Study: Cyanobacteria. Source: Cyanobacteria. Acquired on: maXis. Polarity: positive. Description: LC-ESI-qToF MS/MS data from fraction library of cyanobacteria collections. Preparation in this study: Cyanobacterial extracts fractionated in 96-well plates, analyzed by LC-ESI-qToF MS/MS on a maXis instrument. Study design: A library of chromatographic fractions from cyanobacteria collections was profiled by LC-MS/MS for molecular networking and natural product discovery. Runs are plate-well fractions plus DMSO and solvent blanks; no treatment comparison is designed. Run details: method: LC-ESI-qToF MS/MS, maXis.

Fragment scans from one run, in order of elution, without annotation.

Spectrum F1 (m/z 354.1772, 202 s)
91.0540   1977
94.0409   1940
143.0830   1977
145.0685   1753
153.0871   2127
156.0938   1977
165.0922   1903
169.1082   1753
181.1084   2276
184.0748   2015
187.1334   2015
188.1149   1716
189.1317   1791
211.1391   1828
225.0519   2426
229.0436   1828
237.1689   1791
240.1329   2127
253.1505   1791
259.0876   1977
263.9089   2201
277.1373   2089
292.1143   1977
295.1281   5708
297.1361   1753
299.1190   1940
352.1860   2836
354.1753   9999

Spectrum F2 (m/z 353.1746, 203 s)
113.0546   232
117.0681   430
147.1157   298
151.0867   241
154.0911   241
157.0975   289
198.0986   245
200.1600   241
203.1758   245
221.0741   237
233.1491   381
249.9528   254
257.1212   237
267.1015   237
277.1383   526
282.0886   237
291.1864   346
295.1278   574
295.1732   465
300.1044   425
305.1339   307
309.1864   329
333.2117   250
335.1145   298
339.7100   381
350.1708   421
351.2113   368
353.1718   9999

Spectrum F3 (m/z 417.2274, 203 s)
109.1049   1575
114.0621   718
118.9034   704
149.0975   690
173.0941   842
183.1185   953
191.1049   732
199.0662   704
205.0810   1326
205.1038   815
229.1290   718
231.1375   732
241.1240   1091
245.1180   787
281.1133   732
284.1113   801
289.1367   3081
305.1338   1174
317.1718   1395
327.1591   1326
354.2534   773
355.1906   1119
357.2055   801
399.2189   760
414.1754   1492
415.1678   732
415.2060   2058
417.2222   9999

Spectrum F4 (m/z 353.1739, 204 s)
109.1014   413
153.0611   240
156.0988   227
181.0844   227
197.1277   240
205.0839   249
214.0410   245
215.1399   227
225.0938   249
233.1007   280
251.0553   258
253.8571   231
260.2390   249
261.1099   245
262.0981   231
263.0851   236
290.0700   285
295.1311   1103
295.1639   249
296.1353   396
311.1584   240
315.1923   293
325.1672   280
325.6653   245
337.1742   311
347.2606   249
351.1989   369
353.1725   9999

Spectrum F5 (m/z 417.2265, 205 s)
105.0722   664
109.1015   817
189.0880   1136
201.1157   677
219.0021   677
231.0601   651
238.1357   677
239.1439   651
247.1570   715
273.1516   690
289.1411   1532
291.1198   677
301.1102   677
305.1351   1980
311.2039   754
313.1838   1099
317.1695   830
337.1762   690
340.1650   817
345.1793   651
357.1525   741
359.2243   651
368.1654   715
398.2260   894
414.2256   945
415.1872   2095
415.2195   702
417.2235   9999

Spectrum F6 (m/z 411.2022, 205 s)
107.0873   616
117.1090   616
149.0995   655
159.1196   1219
179.0732   734
187.1089   629
229.0858   865
235.0955   1467
236.0974   695
239.0577   668
248.0871   682
263.1335   799
271.1684   629
293.0551   629
295.1149   9999
296.1170   1048
305.1038   721
331.8905   760
335.1655   760
337.1756   760
366.1645   1363
366.6776   812
381.1554   642
394.6513   695
395.2248   904
409.1795   1586
409.2328   721
411.2068   1861

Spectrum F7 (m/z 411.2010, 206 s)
117.0872   270
171.0974   328
201.0522   204
235.0917   691
295.1150   9999
296.1176   1385
297.1187   384
309.1282   514
339.1461   201
349.1299   223
365.1560   886
366.1599   518
367.1625   220
389.1816   288
411.1976   424

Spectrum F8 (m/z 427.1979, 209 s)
109.1000   737
118.0782   707
141.0692   722
149.0607   902
167.0879   827
217.1653   737
221.0778   782
233.1586   1053
237.1054   2106
264.1711   782
267.1346   977
293.1120   887
300.1494   767
308.1920   752
311.1544   782
311.6678   887
315.2091   722
323.1491   767
323.6573   767
331.1116   1128
341.1828   827
342.6697   737
344.6584   722
362.7059   933
376.6693   842
398.6711   812
425.1843   1473
427.1925   9999

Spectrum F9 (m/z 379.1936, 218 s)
109.0239   770
110.1030   511
135.0963   452
149.0558   1047
149.1002   519
179.0707   720
189.0854   452
203.1391   653
207.1328   628
238.1203   670
239.0878   1616
241.0513   569
243.1465   595
246.1506   503
257.1277   477
267.1198   603
279.1198   2069
280.1220   888
281.0829   796
281.1685   662
309.2236   452
317.1740   997
323.2006   770
329.8923   452
333.0847   528
340.1322   452
377.2404   595
379.1882   9999

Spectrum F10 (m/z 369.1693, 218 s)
131.0829   881
133.0981   678
148.0879   695
160.0802   847
161.9821   695
170.1063   678
175.1137   661
178.0813   983
184.1290   881
187.0329   746
187.1526   678
223.1453   763
233.0857   763
235.0650   763
243.1372   779
271.1326   831
273.1772   729
287.1590   712
289.1456   966
291.1900   712
295.2080   763
301.1295   695
303.1707   1000
308.1291   695
309.1514   678
344.0269   712
367.2365   1322
369.1649   9999

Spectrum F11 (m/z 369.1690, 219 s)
109.1005   553
115.0569   461
121.0685   495
121.0991   419
141.0195   469
149.0995   419
151.0745   428
154.0812   520
161.0284   444
163.0375   520
163.0756   419
189.1346   495
204.0677   453
221.0540   453
267.1341   704
270.0782   453
289.1368   1056
289.1851   587
297.1843   478
309.1448   922
319.1328   436
339.2004   428
350.2748   561
353.1705   461
367.1683   620
367.2245   1022
367.2400   486
369.1671   9999

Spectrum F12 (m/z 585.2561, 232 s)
195.0620   641
201.1218   279
203.1051   279
213.0703   403
223.0928   677
281.0962   548
282.1034   356
299.1113   305
305.1660   372
309.1325   589
310.1260   305
311.1558   279
361.6674   310
366.1666   320
395.1647   1023
396.1675   300
431.1745   279
437.2004   377
454.1960   336
454.8580   274
471.1850   300
481.2079   326
490.2034   274
505.2870   279
582.2861   331
583.2775   1080
583.3170   393
585.2506   9999

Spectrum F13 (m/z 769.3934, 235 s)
162.1034   406
191.1377   439
214.1311   423
218.0486   431
220.1462   489
226.9457   448
242.1168   390
257.1049   473
279.1376   415
303.1251   671
321.2014   390
329.1690   555
333.1023   390
355.1881   1692
356.1913   514
357.1960   506
363.2209   398
394.2477   473
397.2013   564
402.1232   390
402.1551   398
435.1552   398
437.1916   9999
438.1945   3425
439.2015   862
448.2012   398
767.3557   547
767.4059   589

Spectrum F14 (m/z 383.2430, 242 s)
149.0970   427
156.0379   1666
169.0458   1351
171.0029   371
188.0277   467
240.1334   1575
241.0491   386
241.1374   396
245.1134   670
255.1243   680
268.1661   421
269.1324   777
271.1126   330
272.1244   381
279.1145   467
279.1645   320
281.1357   924
283.1522   315
287.1697   371
288.1680   391
295.1508   676
305.1335   381
309.1628   716
310.1705   386
365.2336   1478
366.2397   345
381.1480   330
383.2396   9999

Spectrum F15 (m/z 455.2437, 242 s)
131.0834   571
133.1026   792
155.0883   532
201.1609   558
224.1332   649
233.1827   558
238.1477   532
239.1531   675
257.0509   675
265.1162   597
297.1498   532
299.1224   532
325.0657   597
352.1773   545
355.1230   649
359.2079   532
363.1492   675
367.1540   545
395.0784   558
395.1852   610
398.1939   649
405.1305   662
406.1928   610
410.1576   545
417.2053   649
453.2275   870
453.2639   1870
455.2402   9999

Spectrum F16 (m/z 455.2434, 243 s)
88.8718   418
119.0838   437
156.0864   456
160.9501   390
161.9768   380
175.1215   466
178.0095   447
199.1505   409
211.1523   513
230.0961   466
287.1420   494
289.1523   447
314.1512   418
326.3087   580
328.6606   504
335.1401   494
349.2218   694
353.1656   475
369.6526   456
374.6671   466
378.2275   409
392.6888   504
401.0230   409
417.2055   418
452.2730   418
453.2611   808
453.3177   570
455.2403   9999

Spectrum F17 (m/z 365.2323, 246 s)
99.0448   268
125.0958   295
133.1025   322
149.0969   558
161.0510   279
162.1364   263
163.1466   290
167.1082   311
171.0315   284
180.0278   263
201.1269   263
202.1330   343
227.1257   274
229.1464   338
237.1610   316
250.1477   333
252.1759   300
257.1066   274
269.1706   274
271.1584   327
273.1848   316
277.1726   284
310.1969   295
322.1047   300
349.0862   316
363.1818   665
363.2128   478
365.2289   9999

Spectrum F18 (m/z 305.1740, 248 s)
115.0738   575
131.0986   542
133.0634   686
140.1415   509
147.0794   785
165.0495   2556
182.1114   564
185.1383   575
186.1055   564
187.1087   774
188.1147   542
189.0960   509
193.0750   1029
205.0824   9999
206.0843   1372
212.8515   542
216.1191   575
217.1326   542
220.1373   829
221.1603   531
242.1292   663
245.1178   763
252.1537   641
260.1168   619
271.1755   509
284.1344   509
303.1913   1327
305.1728   1814

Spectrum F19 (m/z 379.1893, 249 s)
113.0947   1424
128.9878   1485
139.0292   1548
156.0383   3374
166.0678   1950
169.0446   3715
177.8579   1578
188.0305   1548
190.0057   1548
196.1228   1672
197.0827   1672
213.0752   1485
228.0955   1517
229.1448   2600
235.2050   2136
239.0855   2259
239.1245   1733
247.0836   1578
255.1207   1455
269.1478   1919
272.1254   1795
281.1345   9999
285.1048   2353
287.1214   1610
330.8829   1485
365.2271   4611
377.2196   2013
379.1912   2353

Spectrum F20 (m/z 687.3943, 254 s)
110.1050   329
134.1171   349
143.0927   329
174.0327   377
201.0959   363
257.1306   370
265.0740   404
267.0966   377
272.1261   397
281.1299   329
295.1673   1369
297.1449   561
307.2245   342
312.1736   336
327.1465   431
343.0967   404
347.1788   377
355.0478   486
355.1338   390
355.1875   9999
356.1920   2588
357.1978   336
383.2403   548
405.1985   377
429.0077   356
494.2131   384
621.1205   336
685.3676   459

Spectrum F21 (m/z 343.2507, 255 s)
95.0841   338
97.0681   278
109.1026   513
119.0845   300
123.0818   284
135.1162   278
137.0975   344
149.1338   289
155.1075   803
155.1478   316
156.1127   273
157.0800   278
165.1638   278
167.1058   529
186.1003   333
205.1943   393
220.0874   306
229.1436   9999
230.1442   1943
233.1866   420
251.1998   1075
252.2034   497
255.1176   316
258.0923   306
325.2379   2456
326.2408   540
341.1809   284
343.2495   1435

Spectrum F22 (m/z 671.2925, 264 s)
124.0874   867
149.0971   850
161.0588   885
181.0149   832
209.1575   920
213.0716   1203
223.0949   973
223.1347   1487
257.1054   956
330.1490   867
337.1436   1062
355.1857   1239
359.1479   920
367.1339   1416
385.1416   885
387.2141   1186
471.2083   1274
480.8326   867
482.2127   1009
492.1054   1009
557.2095   867
563.2081   903
565.7095   938
566.6093   1009
628.0503   903
650.3917   991
669.3875   1221
671.2874   9999

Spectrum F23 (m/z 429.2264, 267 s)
132.9558   598
147.0821   1096
160.8468   685
167.0648   585
179.0335   585
183.0585   622
187.0330   585
193.1079   809
267.1232   871
299.1504   1382
303.1500   673
312.8884   598
321.1152   722
327.1530   897
337.6995   610
339.1729   934
345.1664   1009
351.1813   660
357.2020   1482
358.1977   598
360.1936   710
369.2020   747
387.1321   622
387.6648   710
388.1901   747
413.2274   846
427.2650   648
429.2251   9999

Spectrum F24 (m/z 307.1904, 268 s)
97.0661   757
102.9349   757
125.1048   757
133.1026   741
157.0401   837
166.0921   982
189.1318   789
195.1005   1208
197.1137   757
199.0662   805
207.0984   9999
208.0973   2480
237.9082   821
238.9808   757
243.1370   837
246.1192   1111
247.1308   4926
249.1322   1127
249.1849   773
250.1857   805
259.1261   757
261.1517   886
266.2177   1224
268.8921   901
269.9473   918
305.1359   2463
305.2429   757
307.1865   4863

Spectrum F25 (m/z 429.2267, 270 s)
109.1037   1053
141.0218   906
156.0390   1035
218.0341   887
219.0846   1220
261.9273   868
269.1336   980
269.1858   1035
290.1208   1053
294.9513   868
304.1632   1645
305.1176   998
305.1663   868
307.2001   961
315.1487   868
321.1339   887
334.1678   868
345.1669   4824
349.8728   961
377.6817   1017
385.2185   980
386.2274   1146
405.8920   998
409.2350   943
413.2276   1183
414.2398   1460
427.2466   1349
429.2245   9999

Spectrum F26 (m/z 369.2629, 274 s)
113.0206   918
169.0840   1229
170.0593   724
183.0960   1138
205.1293   724
219.8599   673
226.1542   1578
241.1431   1190
255.1523   1345
261.2189   854
263.1235   595
267.1559   2329
273.0461   608
277.2156   660
281.1723   2108
289.1396   634
295.1874   763
301.2187   621
310.0215   763
312.1347   595
329.9351   621
347.1564   621
349.2325   737
351.2489   2832
352.2556   1009
367.1880   763
367.2451   815
369.2587   9999

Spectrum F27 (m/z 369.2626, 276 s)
113.0220   1986
135.1147   685
168.1184   699
170.0776   685
183.0979   1427
185.0401   811
197.1081   671
211.0610   1189
225.1493   951
226.1518   1637
229.1189   699
241.1441   769
243.1541   713
253.1420   1175
255.1574   2181
267.1563   6249
268.1601   727
268.9541   783
269.1588   979
281.1700   1217
282.1186   755
297.2013   671
304.1380   741
314.6861   797
350.2596   1203
351.2468   1999
367.2492   1399
369.2590   9999

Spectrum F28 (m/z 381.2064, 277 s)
156.0358   1550
185.0837   801
189.1675   852
195.1294   1039
198.2052   868
207.0956   784
217.0920   801
237.1017   903
237.1283   886
239.1226   784
250.2300   784
253.1047   2146
269.1347   1533
281.1374   3593
282.1992   852
295.1499   920
297.1697   920
300.0288   835
305.1341   784
321.1770   1210
323.1519   801
326.9851   835
352.1068   937
365.1246   1379
365.2247   903
366.2401   852
379.2461   1193
381.2030   9999

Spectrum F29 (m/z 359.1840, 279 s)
123.0828   940
143.0861   893
149.0959   1520
156.0945   893
159.0743   1975
161.0529   878
161.0967   1332
171.1161   972
173.1415   909
177.0912   956
179.1053   940
190.1300   784
199.1401   2319
215.1428   799
243.1961   815
247.2166   972
248.0967   831
248.1281   940
252.1478   799
271.1474   925
281.1893   1317
301.1776   1442
305.8693   815
328.9566   862
331.9922   846
338.9183   987
357.2045   1128
359.1804   9999

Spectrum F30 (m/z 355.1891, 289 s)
133.0728   1020
150.1050   1153
161.1295   1197
183.0045   1020
193.1327   1086
201.1639   1241
220.0639   1286
229.1582   1131
233.1586   1131
237.1201   953
243.1639   1308
251.0712   953
251.1722   975
257.1822   1020
259.0013   1197
260.2103   1108
277.1500   1597
280.9534   1175
283.9974   975
287.1624   1197
290.9217   1064
293.1505   1396
313.1805   975
336.1576   1263
348.2036   1263
353.1366   1308
353.1709   1175
355.1884   9999
